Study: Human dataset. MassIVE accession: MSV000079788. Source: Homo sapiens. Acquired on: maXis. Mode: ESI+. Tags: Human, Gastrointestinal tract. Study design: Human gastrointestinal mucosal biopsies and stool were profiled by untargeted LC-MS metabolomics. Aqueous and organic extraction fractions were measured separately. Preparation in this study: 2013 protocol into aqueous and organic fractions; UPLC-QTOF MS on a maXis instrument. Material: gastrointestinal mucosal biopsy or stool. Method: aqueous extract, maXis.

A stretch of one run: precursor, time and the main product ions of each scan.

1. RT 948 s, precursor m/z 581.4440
above 33% of base peak | 581.4413	579.2827
8-33% | 579.4332	344.7955	170.0639	578.8032	202.8715	517.2704	359.1592	255.0246	271.1197	578.5068	159.9415	254.2476	212.9884	309.1928	326.2507	433.2410	575.6180	315.1418	396.9050	445.0159	175.1166	439.1067	162.9850
below 8% | 556.3162	311.2127	453.1581

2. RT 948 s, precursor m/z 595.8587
above 33% of base peak | 595.8632	141.1475	255.0267
8-33% | 585.9407	186.9872	594.0101	239.1300	544.2863	594.2921	268.2310	244.2005	592.4445	527.3642	296.2524	371.1882	546.1985

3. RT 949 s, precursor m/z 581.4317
above 33% of base peak | 581.4297	579.2693
8-33% | 199.0384	315.1285
below 8% | 424.9772	226.9887	286.1259	311.2171	229.1951	315.1567	445.2923	534.2595	287.1119	271.2387	444.0824	450.0066	257.2177	373.1825	431.2035	255.0230	325.6844	493.1679	381.0566

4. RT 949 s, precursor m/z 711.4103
above 33% of base peak | 711.4159
8-33% | 706.7147	99.1078	667.3988	688.0326	703.0365	293.1347	291.8260	668.3649	233.0478	663.0156	159.1500	680.4482	604.6577	511.3372	709.7404	103.0584	546.2853	705.0881	707.7084	338.1810	280.1592	372.1656	509.7159	609.2117	538.2941	668.0231	428.2368

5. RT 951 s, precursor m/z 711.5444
above 33% of base peak | 711.5500
8-33% | 708.5197	667.8362	709.1611	402.2979	685.9092	678.9456	688.1718	388.2878	683.0229	421.3248	147.1091	228.1836	265.7011	624.0086	663.4699	689.1617	337.2555	643.4544	247.0869	664.1459	132.1106	141.1693	535.3453	644.4431	676.5133	709.3940	322.2079

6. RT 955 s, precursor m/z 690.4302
above 33% of base peak | 690.4291
8-33% | 688.0716	687.0741	687.7442	686.7592	688.4242	167.0865	371.2202	239.0952	271.1422	643.0541	610.9339	672.0649	539.8024	687.4247	256.1807	688.7339	281.1602	654.4106	231.1859	434.2289	512.3005	626.8016	111.1052	117.0792	175.1174	333.1774	684.2394

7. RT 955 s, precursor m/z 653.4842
above 33% of base peak | 653.4916
8-33% | 205.1545	158.9710	629.1035	610.1133	650.4633
below 8% | 578.8882	474.3149	133.0894	650.1423	212.2486	93.0744	620.4680	618.6472	504.3221	207.0335	301.2264	646.5992

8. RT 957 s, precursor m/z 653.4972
above 33% of base peak | 653.4994
8-33% | 649.8038
below 8% | 630.9406	171.1798	547.8784	359.0223	280.7068	335.8820	373.2357	496.8474	519.3558	308.7543	141.1730	315.2101	143.1473	197.1193	583.4172	228.2061	618.9694

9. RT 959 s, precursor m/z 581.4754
above 33% of base peak | 581.4758	579.3139
8-33% | 446.1992	579.4589	579.9365	574.5733	188.9819	450.7834	313.1234	357.0430	490.1248	362.1920	162.1173	184.8753	374.2139
below 8% | 377.1150	340.1837	528.3668	395.2857	579.5452

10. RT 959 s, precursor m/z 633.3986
above 33% of base peak | 633.3983	158.9545	226.9391	631.4294
8-33% | 630.6426	426.1989	566.8710	573.3637	630.3885	423.2576	128.0085	610.0485	331.1921	457.2976	154.9623	175.0213	303.1480	585.3245	631.0303	235.1367	284.2512	605.3591	630.9227	631.1374	515.3666

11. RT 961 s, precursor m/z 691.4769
above 33% of base peak | 691.4747	688.4396	169.0784	688.1215	117.0946
8-33% | 643.7787	629.4599	644.7879	689.4786	272.1917	643.0930	467.2978	643.4286	595.0822	666.7929	226.9615	672.1213	417.2313	597.4120	663.4504	686.4564	352.8940	141.1644	634.0965	320.8626	415.7607	322.2421	387.2233

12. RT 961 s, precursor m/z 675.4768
above 33% of base peak | 675.4809	673.1133	672.7865	673.7760	673.4573
8-33% | 653.4531	672.4515	650.0834	175.1386	264.1904	653.1019	235.1800	629.1008	652.7673	103.0779	604.8248	610.4302	484.9634	672.5319	213.1078	480.3649	483.8041

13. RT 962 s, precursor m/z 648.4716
above 33% of base peak | 646.4968	648.4772	141.1700	373.2403
8-33% | 343.2376	199.1010	621.4459	351.2435	359.2332	646.7683	361.8695	286.2307	327.2438	180.1143	219.0436	398.8037	485.8711	481.3553	645.4636	115.0804	133.0909	448.3172	177.1215	189.1623	645.0961

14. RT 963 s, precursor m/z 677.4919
above 33% of base peak | 677.4897	675.5118
8-33% | 453.3683	504.3546	482.1931	674.4856	353.2619	657.6933	381.2836	653.8043	213.1179	674.1594	158.9781	675.8275	674.7159	186.1100	254.1484	289.2722	117.0937	256.2856	647.4980	301.2298	634.4429	663.4835	487.3346	659.4890	141.1666	609.4135

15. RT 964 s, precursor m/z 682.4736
above 33% of base peak | 682.4728
below 8% | 679.4374	659.0817	387.2126	133.0841	608.7735	638.0940	662.7559	667.1693	679.1089	621.3987	680.4529	199.2033	213.1091	258.9096	445.2669	640.7278	657.4257	658.0754	670.0702	265.1838	519.3264	531.9958	117.0828	131.0989	497.7885	652.6573

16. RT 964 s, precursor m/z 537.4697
above 33% of base peak | 537.4722
8-33% | 535.3111	535.3755	158.9620	535.4906
below 8% | 224.0464	200.9424	336.1741	295.2809	255.0540	399.7814	214.1376	382.1392	237.0474	269.2360	270.2709	381.1374	259.1272	291.7970	371.1183	408.7659	449.2058	273.7789	369.1220	370.1462	271.1212	373.2159	381.8436

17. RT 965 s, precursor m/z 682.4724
above 33% of base peak | 682.4728
8-33% | 658.1066	141.1557	680.4357	680.9601	657.7740
below 8% | 235.1707	431.2742	679.4086	663.4226	475.2741	642.2540	320.2193	652.6581	659.7307	165.0977	395.3074	553.3329	564.3646	175.1259	373.2470	654.4570

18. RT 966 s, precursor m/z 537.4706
above 33% of base peak | 537.4713
8-33% | 535.3114	408.7842	296.2843	171.1752	535.4886	454.7623	147.9934	425.0613	240.2276	186.9499	223.1372	242.2419	319.3556	370.1582
below 8% | 282.2605	154.9578	337.7837	319.9633	413.9146	184.8820	297.2486	327.1967	345.1926	441.8836	213.0050	234.1705	269.2559

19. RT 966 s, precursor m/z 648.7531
above 33% of base peak | 646.9492	646.4461	648.7584
8-33% | 158.9589	200.0939	645.8006	272.1850	487.3053	610.9341	625.4086	617.3478	408.2722	242.1534	141.1621	571.5957	646.8829	383.1974	177.1049	228.1629	317.1887	645.4129

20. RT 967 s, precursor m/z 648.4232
above 33% of base peak | 646.4451	648.4270
8-33% | 646.3905	177.1059	401.2412	618.4339	458.8231	136.0772	619.3834	621.3989	199.1992	191.1311	448.3118	605.3765	302.1794	144.0919	341.2039	491.2727	373.2191	459.2991	614.3723	264.1966	640.4408	646.1075	97.0966	279.7035	345.7388	180.0967

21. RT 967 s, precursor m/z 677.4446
above 33% of base peak | 675.4658	677.4420
8-33% | 653.4347	373.2187	649.4212	177.1094	133.0811	598.8628	199.1972	315.2827	428.2674	179.1297	629.7209	361.2174	619.9425	141.1646	151.0812	271.0459	653.7365	249.9088	459.1126	656.9042	279.1993	634.3935	575.3758	654.0703	199.1191	504.3022

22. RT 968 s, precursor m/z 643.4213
above 33% of base peak | 643.4189	158.0887	639.9395	640.4307	640.5555	158.9609	162.9949	641.4379	177.1111	465.7946	224.1062
8-33% | 219.0849	236.8955	505.3067	243.1709	620.0734	181.0639	323.0427	144.0730	290.9796	576.3624	166.0803	147.0106	532.6661	569.1932	613.9049

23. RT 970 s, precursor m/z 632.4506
above 33% of base peak | 629.7930	294.2110	629.7555	608.7750	226.9543	629.1099	607.7346	286.2194	301.7185	285.8597	396.3195	629.4266	614.0919	245.1497	304.8306	264.9619	286.2900	179.1183	409.2756	205.1240	576.7239	214.1579	295.9525	445.3090	620.7451	210.1191

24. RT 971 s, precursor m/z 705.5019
above 33% of base peak | 705.5029	158.9660	702.4899	339.2974	340.3081	669.4741
8-33% | 226.9538	657.7924	703.1490	682.4699	141.1683	447.2490	703.8095	703.4932	142.0838	659.1106	702.8090	314.2887	294.9460	239.1397	690.2144	68.0969	200.9828	364.2660	316.2037	581.0426	662.7956	388.2682

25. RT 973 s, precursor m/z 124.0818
above 33% of base peak | 124.0811
8-33% | 106.0639	107.0543	109.0696	121.9598	122.0896	107.0701
below 8% | 121.0811	121.9357	105.9513	110.0767	121.0614	94.0326

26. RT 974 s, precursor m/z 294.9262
above 33% of base peak | 172.0790	213.1058	254.1291
8-33% | 107.0555	158.9561	214.0883	131.0545	173.0844	145.0688	255.1313	198.0770	237.1051	157.0567	230.0102	134.0627	147.0711
below 8% | 169.0796	84.9274	147.0915	180.0668	241.0352	249.9735	156.0543	154.0924	217.8571	268.1526	217.8819	226.1030

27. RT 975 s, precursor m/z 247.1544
above 33% of base peak | 124.0810
8-33% | 148.0788	165.1054	125.0832
below 8% | 107.0560	189.1043	149.0820	230.1272	206.1315	166.1117	190.0976	216.9867	105.0911	138.9878

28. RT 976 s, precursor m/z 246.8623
above 33% of base peak | 124.0872	148.0871
8-33% | 113.9634	115.9591	165.1127	125.0902	190.8722
below 8% | 189.1126	107.0593	208.8796	114.9602	156.8709	128.8725	162.8758	180.8850	198.8974	172.8615	181.8848	201.8689	133.9716	206.1391	179.8815	149.0853	200.8701	133.9901	116.9509	124.1101	159.9799

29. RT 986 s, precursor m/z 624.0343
above 33% of base peak | 622.0289
8-33% | 540.0052
below 8% | 477.9894	558.0154	393.9705	475.9923	455.9864	624.0322	413.9769	331.9528	415.9713	541.0069	289.9421	291.9395	351.9583

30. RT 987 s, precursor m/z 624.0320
above 33% of base peak | 622.0289
8-33% | 540.0048
below 8% | 477.9878	558.0140	475.9925	393.9701	624.0330	455.9861	413.9761	541.0058	351.9590	415.9732	331.9524	353.9558	125.9915
